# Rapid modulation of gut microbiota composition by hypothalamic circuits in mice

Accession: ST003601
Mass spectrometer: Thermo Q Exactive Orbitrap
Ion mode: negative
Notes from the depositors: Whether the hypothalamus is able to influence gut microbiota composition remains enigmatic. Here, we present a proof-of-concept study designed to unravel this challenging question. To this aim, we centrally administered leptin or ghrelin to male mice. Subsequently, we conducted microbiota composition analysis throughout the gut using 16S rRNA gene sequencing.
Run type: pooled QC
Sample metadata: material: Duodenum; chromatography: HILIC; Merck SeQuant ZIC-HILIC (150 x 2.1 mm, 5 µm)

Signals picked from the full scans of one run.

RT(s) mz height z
302 239.9975 5.6e4 -
302 68.9936 4.7e4 -
302 330.1306 3.8e4 -
302 172.0989 2.8e4 -
302 183.0100 2.5e4 -
305 187.0037 2.6e5 -
305 357.0555 1.7e5 -
305 371.0058 1.3e5 -
305 182.9770 1.3e5 -
305 756.3425 1.1e5 -
305 151.0194 9.0e4 -
305 189.0006 7.5e4 -
305 200.0570 6.9e4 -
305 539.1805 6.9e4 -
305 265.0188 6.6e4 -
305 110.0260 6.4e4 -
305 108.0214 4.6e4 -
305 151.0160 4.0e4 -
305 127.0050 2.6e4 -
305 152.0112 2.3e4 -
309 303.0596 4.3e5 -
309 182.9821 3.6e5 -
309 197.0323 1.0e5 -
309 664.3023 7.9e4 -
309 362.1028 5.3e4 -
309 122.0261 4.3e4 -
309 582.2723 4.3e4 -
309 91.0174 2.9e4 -
312 229.0098 8.9e4 -
312 158.0469 5.3e4 -
312 156.0676 2.9e4 -
315 183.0049 9.8e4 -
315 236.0529 7.1e4 -
315 155.0474 6.1e4 -
315 112.9919 5.3e4 -
319 514.3167 4.5e5 -
319 182.9226 6.6e4 -
319 193.0185 4.3e4 -
319 228.9031 3.6e4 -
322 168.9822 9.7e4 -
